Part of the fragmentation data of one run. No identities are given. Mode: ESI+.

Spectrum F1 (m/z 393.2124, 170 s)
peakList = [(393.211, 100), (166.059, 17), (129.103, 9), (110.070, 8), (91.054, 7), (184.070, 5), (197.115, 5), (295.125, 5)]

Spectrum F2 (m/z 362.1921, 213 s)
peakList = [(227.061, 100), (362.188, 85), (245.069, 69), (263.078, 47), (209.049, 39), (213.042, 33), (246.073, 32), (341.230, 30)]

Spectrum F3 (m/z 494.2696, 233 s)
peakList = [(494.272, 100), (491.257, 9), (491.340, 7), (229.073, 7), (133.086, 6), (179.105, 6), (412.293, 5), (149.062, 4), (269.136, 4), (123.080, 4)]

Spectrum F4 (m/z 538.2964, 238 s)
peakList = [(538.296, 100), (147.112, 12), (519.382, 10), (148.004, 8), (535.313, 7), (129.100, 7), (84.084, 6), (501.368, 5), (484.260, 5), (89.062, 4), (346.129, 4)]

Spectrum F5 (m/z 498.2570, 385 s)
peakList = [(184.073, 100), (496.340, 23), (104.107, 18), (478.329, 7), (185.077, 5), (313.275, 5), (125.000, 4)]

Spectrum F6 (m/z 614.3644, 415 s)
peakList = [(341.305, 100), (158.082, 54), (542.324, 19), (560.335, 19), (176.092, 18), (140.071, 18), (342.308, 16), (122.061, 13), (220.035, 12), (294.075, 11), (343.309, 5), (543.324, 5), (276.060, 5), (283.971, 4), (561.333, 4), (317.207, 4), (181.080, 3), (223.093, 3)]

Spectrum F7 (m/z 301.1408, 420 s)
peakList = [(136.931, 100), (154.941, 70), (172.953, 49), (228.979, 34), (192.957, 30), (210.967, 28), (190.964, 18), (118.921, 15), (174.950, 8), (140.923, 5)]

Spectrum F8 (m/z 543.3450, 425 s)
peakList = [(487.279, 100), (104.107, 36), (488.281, 22), (146.982, 20), (341.307, 13), (86.096, 4), (443.259, 4)]

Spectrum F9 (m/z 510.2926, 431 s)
peakList = [(449.243, 100), (167.979, 54), (510.293, 39), (450.244, 31), (124.938, 12), (185.991, 7), (182.984, 6), (451.238, 5), (467.256, 5), (193.085, 4), (123.041, 4), (256.263, 4), (507.338, 3), (107.086, 3), (468.268, 3)]

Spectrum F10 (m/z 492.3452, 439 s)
peakList = [(320.332, 100), (338.343, 23), (321.333, 21), (492.348, 11), (155.009, 9), (355.325, 8), (474.332, 7), (184.074, 7), (339.347, 6), (288.919, 6), (137.099, 5), (95.084, 5), (93.071, 5), (80.950, 4), (97.105, 4), (83.085, 4), (220.933, 4), (181.084, 4)]

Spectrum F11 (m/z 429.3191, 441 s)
peakList = [(429.319, 100), (165.091, 24), (158.962, 7), (413.268, 7), (137.097, 5), (90.977, 5), (166.095, 4), (301.172, 4)]

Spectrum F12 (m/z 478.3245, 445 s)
peakList = [(478.321, 100), (434.258, 5), (450.296, 4), (435.274, 4), (255.093, 3)]

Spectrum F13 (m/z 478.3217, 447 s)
peakList = [(478.323, 100), (179.071, 13), (434.257, 5), (476.337, 3)]

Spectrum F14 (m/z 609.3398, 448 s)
peakList = [(609.340, 100), (200.952, 10), (158.965, 5), (336.927, 4), (193.083, 4), (607.325, 3), (166.102, 3), (123.042, 3), (607.381, 3), (128.954, 3)]

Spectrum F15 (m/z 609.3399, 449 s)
peakList = [(609.339, 100), (200.950, 13), (607.313, 6), (267.123, 4), (437.198, 4)]

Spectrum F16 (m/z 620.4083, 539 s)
peakList = [(540.009, 100), (477.986, 40), (558.012, 36), (393.971, 24), (475.997, 22), (620.411, 18), (415.970, 16), (541.006, 16), (331.953, 14), (455.986, 13), (289.941, 12), (351.961, 11), (353.957, 8), (559.011, 8), (309.954, 7), (226.955, 7), (371.964, 7), (290.012, 6)]

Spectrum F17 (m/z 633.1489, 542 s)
peakList = [(633.149, 100), (226.951, 5), (158.965, 2), (356.073, 2), (373.099, 1), (197.080, 1), (631.489, 1), (225.061, 1), (362.856, 1), (200.952, 1), (285.011, 1), (357.070, 1), (294.859, 1), (343.018, 1), (560.406, 1), (358.067, 1), (631.392, 1)]

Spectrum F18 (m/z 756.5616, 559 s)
peakList = [(756.561, 100), (184.073, 16), (226.954, 3), (216.923, 2), (158.964, 2), (200.952, 1), (352.901, 1), (362.928, 1), (90.977, 1), (218.920, 1), (165.085, 1), (336.924, 1), (576.501, 1), (237.110, 1), (191.105, 1), (294.941, 1), (197.079, 1), (753.570, 1)]

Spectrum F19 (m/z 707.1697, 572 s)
peakList = [(707.168, 100), (200.952, 11), (184.075, 8), (226.952, 5), (158.964, 4), (368.883, 3), (705.496, 2), (336.925, 2), (216.927, 2), (232.908, 2), (174.953, 1), (159.971, 1), (184.891, 1), (227.949, 1), (225.074, 1), (308.840, 1), (125.000, 1), (90.975, 1)]

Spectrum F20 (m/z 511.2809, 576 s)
peakList = [(142.939, 100), (283.264, 17), (256.265, 14), (184.890, 11), (284.263, 7), (508.258, 5), (509.266, 5), (153.052, 5), (257.266, 5), (221.115, 4), (158.965, 4), (197.077, 4), (175.029, 4), (509.323, 4), (226.955, 4), (327.118, 4), (310.839, 4), (311.293, 4)]

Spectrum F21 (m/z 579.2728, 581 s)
peakList = [(164.921, 100), (142.939, 39), (184.890, 11), (200.953, 10), (90.977, 8), (158.964, 8), (190.923, 8), (123.043, 7), (226.952, 7), (193.084, 6), (182.928, 5), (242.847, 5), (237.115, 5), (166.915, 5), (576.506, 4), (352.916, 4), (576.374, 4)]

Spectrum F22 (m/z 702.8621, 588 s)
peakList = [(226.951, 100), (184.074, 38), (158.963, 19), (362.925, 16), (90.976, 9), (200.952, 8), (362.856, 6), (338.345, 6), (699.443, 4), (237.110, 4), (123.042, 4), (252.878, 4), (216.921, 4), (227.953, 4), (235.131, 4), (291.905, 4), (193.081, 4), (699.860, 4)]

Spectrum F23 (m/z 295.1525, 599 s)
peakList = [(90.976, 100), (158.964, 41), (237.109, 15), (179.067, 14), (235.094, 13), (226.953, 12), (295.150, 6), (81.069, 5), (184.896, 5), (221.115, 5)]

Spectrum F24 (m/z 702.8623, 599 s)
peakList = [(226.951, 100), (158.964, 27), (362.925, 15), (184.074, 8), (200.953, 6), (430.916, 5), (671.380, 4), (216.924, 3), (700.555, 3), (243.939, 3), (294.941, 3)]

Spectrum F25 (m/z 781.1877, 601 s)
peakList = [(184.074, 100), (781.189, 71), (226.950, 21), (200.951, 14), (158.964, 10), (310.927, 10), (216.921, 9), (336.930, 6), (185.080, 5), (378.913, 4), (174.953, 4), (123.043, 4), (778.534, 3), (362.925, 3), (274.884, 3), (218.919, 3)]

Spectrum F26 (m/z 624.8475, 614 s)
peakList = [(622.029, 100), (226.951, 32), (216.923, 20), (623.031, 19), (158.964, 11), (540.009, 10), (200.952, 9), (218.921, 4), (477.986, 4), (393.973, 3), (413.974, 3), (558.013, 3)]

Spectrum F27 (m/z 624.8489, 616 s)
peakList = [(622.028, 100), (226.952, 26), (623.034, 20), (216.923, 16), (158.965, 11), (540.009, 11), (200.952, 8), (218.918, 5), (90.978, 5), (415.972, 3), (558.012, 3)]

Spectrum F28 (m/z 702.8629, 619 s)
peakList = [(226.951, 100), (362.925, 19), (158.964, 18), (90.978, 9), (430.915, 7), (200.952, 7), (216.923, 6), (227.954, 5), (294.937, 4), (699.490, 4)]

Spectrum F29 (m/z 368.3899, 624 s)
peakList = [(368.389, 100), (237.110, 15), (123.043, 13), (163.000, 9), (121.062, 9), (179.071, 8), (137.059, 7), (184.891, 7), (181.083, 6), (138.091, 5), (242.253, 5), (309.165, 4), (88.076, 4), (184.979, 4), (281.102, 4), (177.091, 4)]

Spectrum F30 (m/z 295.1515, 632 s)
peakList = [(90.977, 100), (158.965, 33), (237.110, 17), (179.069, 10), (295.148, 7), (181.083, 6), (226.947, 4), (235.126, 4), (165.089, 3), (123.038, 3)]

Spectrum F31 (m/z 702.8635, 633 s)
peakList = [(226.951, 100), (158.964, 25), (362.925, 14), (430.914, 7), (200.952, 7), (90.977, 5), (294.940, 5), (216.922, 3)]

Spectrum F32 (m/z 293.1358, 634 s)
peakList = [(90.977, 100), (158.964, 37), (293.136, 18), (237.110, 16), (235.096, 13), (179.069, 12), (226.951, 7), (235.136, 6), (223.094, 5), (137.056, 4), (180.068, 4)]

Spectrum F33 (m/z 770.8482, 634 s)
peakList = [(226.952, 100), (362.925, 30), (158.964, 25), (430.914, 22), (200.954, 10), (216.923, 7), (90.977, 5), (294.939, 5), (227.957, 4), (123.042, 4), (298.976, 4), (218.920, 3)]

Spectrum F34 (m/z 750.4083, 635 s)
peakList = [(709.380, 100), (711.379, 60), (710.383, 51), (712.382, 19), (226.950, 8), (216.922, 6), (713.385, 4)]

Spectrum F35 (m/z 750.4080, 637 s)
peakList = [(709.381, 100), (711.382, 53), (710.385, 47), (712.382, 19), (226.951, 4), (216.923, 4), (713.388, 3)]

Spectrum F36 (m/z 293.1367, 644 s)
peakList = [(90.977, 100), (158.964, 31), (179.067, 16), (293.133, 11), (237.106, 9), (226.953, 7), (235.095, 6), (123.042, 5), (195.102, 5), (291.158, 4)]

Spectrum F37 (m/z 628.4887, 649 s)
peakList = [(560.500, 100), (226.950, 86), (561.505, 33), (216.923, 33), (158.964, 30), (218.919, 27), (200.952, 25), (90.978, 23), (562.508, 11), (123.044, 9), (625.303, 8), (354.888, 7), (181.087, 7), (626.307, 7), (209.080, 6), (197.078, 6), (121.063, 6), (193.081, 5)]

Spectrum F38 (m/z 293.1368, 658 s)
peakList = [(90.977, 100), (158.963, 33), (226.951, 15), (179.068, 14), (237.109, 9), (235.095, 7), (291.155, 4), (293.136, 4)]

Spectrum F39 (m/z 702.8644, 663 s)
peakList = [(226.952, 100), (158.964, 18), (362.927, 15), (294.937, 9), (90.978, 8), (430.911, 6), (227.956, 3), (216.922, 3)]

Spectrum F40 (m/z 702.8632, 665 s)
peakList = [(226.951, 100), (158.964, 23), (362.927, 14), (294.939, 7), (90.976, 6), (430.912, 5)]

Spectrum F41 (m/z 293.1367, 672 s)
peakList = [(90.977, 100), (158.965, 58), (226.956, 10), (235.095, 8), (237.114, 7), (293.135, 7), (179.068, 6), (205.083, 4), (291.146, 4)]

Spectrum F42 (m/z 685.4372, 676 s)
peakList = [(685.437, 100), (226.954, 1)]

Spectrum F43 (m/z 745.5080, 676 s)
peakList = [(83.061, 100), (200.952, 69), (226.951, 33), (336.927, 33), (685.435, 23), (686.444, 15), (158.964, 13), (216.924, 13), (404.919, 12), (709.382, 9), (472.899, 8), (90.977, 7), (268.941, 6), (362.924, 6), (123.042, 6), (743.644, 5), (743.586, 5), (218.919, 4)]

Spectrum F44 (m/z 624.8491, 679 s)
peakList = [(622.031, 100), (226.952, 80), (216.923, 36), (158.965, 35), (200.953, 21), (623.033, 19), (218.920, 15), (90.977, 13), (540.009, 8), (80.949, 8), (352.898, 6), (558.029, 5), (331.953, 5), (354.899, 5), (195.098, 5), (237.106, 5), (622.429, 3), (353.159, 3)]

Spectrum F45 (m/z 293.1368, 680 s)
peakList = [(90.977, 100), (158.965, 27), (179.068, 12), (237.112, 10), (226.950, 7), (235.095, 5), (195.101, 4), (293.134, 3)]

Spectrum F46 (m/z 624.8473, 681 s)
peakList = [(622.028, 100), (226.952, 72), (216.923, 54), (158.963, 33), (200.951, 19), (623.028, 15), (90.977, 15), (540.005, 14), (218.920, 14), (123.042, 8), (475.996, 5), (237.109, 4), (477.986, 4), (193.085, 4), (284.909, 3), (393.970, 3), (309.132, 3), (352.900, 3)]

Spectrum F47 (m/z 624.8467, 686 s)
peakList = [(622.029, 100), (226.951, 82), (216.922, 39), (158.963, 31), (90.977, 21), (200.952, 19), (540.005, 11), (623.029, 10), (218.921, 10), (352.900, 9), (559.509, 6), (209.078, 4), (621.412, 3), (223.094, 3), (197.078, 3), (80.949, 3), (541.004, 3)]

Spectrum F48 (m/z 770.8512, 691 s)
peakList = [(226.952, 100), (362.927, 22), (158.964, 19), (430.914, 13), (294.940, 6), (90.977, 5), (227.955, 5), (200.953, 3)]

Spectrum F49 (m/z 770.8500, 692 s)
peakList = [(226.952, 100), (362.926, 24), (158.964, 18), (430.913, 12), (294.938, 5), (90.977, 5), (227.953, 3)]

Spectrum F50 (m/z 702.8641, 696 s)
peakList = [(226.952, 100), (158.964, 21), (362.925, 16), (430.912, 5), (294.940, 5), (90.977, 5)]

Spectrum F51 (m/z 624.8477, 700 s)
peakList = [(622.029, 100), (226.952, 63), (216.924, 44), (158.964, 31), (623.032, 23), (90.978, 14), (540.007, 14), (352.895, 9), (200.951, 8), (218.919, 8), (558.026, 7), (123.043, 7), (477.985, 6), (181.086, 4), (163.070, 4), (264.269, 4), (217.081, 3), (413.982, 3)]

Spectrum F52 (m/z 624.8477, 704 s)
peakList = [(622.030, 100), (226.953, 67), (216.924, 35), (158.964, 29), (200.952, 19), (623.035, 14), (218.920, 13), (540.005, 10), (90.976, 8), (352.896, 5), (455.994, 4), (477.991, 4), (413.976, 4), (294.935, 3), (132.989, 3)]

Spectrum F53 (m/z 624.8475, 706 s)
peakList = [(622.030, 100), (226.952, 73), (216.924, 37), (158.964, 35), (623.030, 17), (200.951, 16), (218.920, 14), (90.978, 12), (540.010, 9), (477.993, 8), (352.900, 6), (123.043, 5), (181.083, 5), (362.926, 5), (147.004, 5), (137.056, 5), (284.911, 4), (195.102, 4)]

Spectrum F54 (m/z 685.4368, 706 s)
peakList = [(685.437, 100), (226.951, 25), (158.964, 11), (123.041, 8), (218.918, 7), (200.952, 7), (216.923, 6), (195.099, 5), (209.082, 5), (311.145, 4), (90.977, 4), (683.631, 4), (683.549, 4), (343.222, 4), (293.145, 3), (205.047, 3), (683.382, 3), (179.070, 3)]

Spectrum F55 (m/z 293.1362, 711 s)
peakList = [(90.977, 100), (158.964, 21), (237.108, 11), (226.953, 11), (179.068, 7), (235.095, 6), (195.100, 5), (123.040, 4), (293.137, 4)]

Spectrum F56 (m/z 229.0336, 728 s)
peakList = [(162.993, 100), (164.991, 59), (172.988, 55), (174.987, 29), (163.996, 7), (144.983, 6), (146.981, 5), (173.991, 3)]

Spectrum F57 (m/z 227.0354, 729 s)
peakList = [(162.993, 100), (172.988, 52), (164.991, 33), (174.987, 17), (144.982, 7), (163.995, 3), (90.977, 3)]

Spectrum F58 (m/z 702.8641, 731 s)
peakList = [(226.952, 100), (158.965, 30), (362.926, 17), (90.977, 12), (294.940, 6), (430.914, 5), (280.895, 4), (227.955, 4)]

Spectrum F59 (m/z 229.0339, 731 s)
peakList = [(162.993, 100), (172.989, 55), (164.991, 54), (174.987, 25), (118.967, 7), (163.997, 7), (144.983, 6), (90.977, 4)]

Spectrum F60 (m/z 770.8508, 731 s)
peakList = [(226.952, 100), (158.965, 24), (280.898, 19), (768.001, 18), (362.925, 17), (278.896, 13), (164.991, 12), (282.892, 11), (430.913, 11), (90.977, 11), (306.895, 10), (288.924, 10), (200.955, 9), (262.923, 7), (703.963, 7), (294.940, 7), (416.870, 6), (346.884, 6)]

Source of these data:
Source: Mus musculus
Acquired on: maXis
Preparation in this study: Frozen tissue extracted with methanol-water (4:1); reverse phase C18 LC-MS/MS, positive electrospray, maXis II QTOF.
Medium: normal chow
Sex: male
Extract: methanol-water (4:1)
Latitude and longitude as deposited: 32.88 N, 117.23 W
Material: colon
Method: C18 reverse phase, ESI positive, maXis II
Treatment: gavage of labeled Tyr-CA
Title: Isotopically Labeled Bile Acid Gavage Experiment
